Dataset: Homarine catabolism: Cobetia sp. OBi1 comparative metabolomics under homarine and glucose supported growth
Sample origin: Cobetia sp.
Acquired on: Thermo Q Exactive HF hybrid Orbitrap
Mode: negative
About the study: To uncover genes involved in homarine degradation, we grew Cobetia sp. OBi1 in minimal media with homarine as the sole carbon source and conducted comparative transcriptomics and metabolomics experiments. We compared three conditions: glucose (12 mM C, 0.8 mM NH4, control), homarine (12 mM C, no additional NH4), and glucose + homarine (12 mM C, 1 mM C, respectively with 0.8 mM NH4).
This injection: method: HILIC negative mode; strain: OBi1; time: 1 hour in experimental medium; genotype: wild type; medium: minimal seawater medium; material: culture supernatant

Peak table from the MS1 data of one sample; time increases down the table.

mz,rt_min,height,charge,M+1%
137.986,6.61,2.3e5,-,-
171.102,6.61,5.9e4,-,-
190.002,6.62,1.4e5,-,-
138.940,6.62,1.2e5,-,-
119.034,6.62,9.9e4,-,-
238.128,6.62,7.1e4,-,-
169.098,6.64,1.2e5,-,-
170.996,6.64,7.8e4,-,-
117.091,6.64,7.3e4,-,-
227.058,6.65,1.1e5,-,-
310.903,6.65,9.9e4,-,-
214.081,6.67,4.6e5,-,-
65.013,6.67,4.4e5,-,-
133.991,6.67,7.3e4,-,-
105.045,6.69,4.3e5,-,-
68.013,6.69,2.9e5,-,-
123.055,6.69,2.6e5,-,-
131.035,6.70,3.7e5,-,-
163.062,6.70,3.5e5,-,-
118.040,6.70,3.5e5,-,-
121.051,6.70,3.5e5,-,-
195.983,6.70,1.1e5,-,-
138.943,6.70,1.0e5,-,-
177.078,6.70,9.7e4,-,-
337.331,6.72,9.0e4,-,-
61.017,6.73,8.6e4,-,-
337.907,6.78,6.8e4,-,-
299.092,6.80,7.4e4,-,-
158.016,6.80,5.6e4,-,-
332.860,6.81,4.2e5,1,18
142.917,6.81,3.3e5,-,-
255.882,6.81,1.1e5,-,-
303.682,6.81,8.0e4,-,-
301.683,6.81,6.5e4,-,-
178.844,6.83,7.2e4,-,-
330.862,6.84,3.5e5,-,-
140.918,6.84,3.4e5,-,-
163.062,6.84,2.3e5,-,-
131.083,6.84,1.1e5,-,-
180.842,6.84,6.4e4,-,-
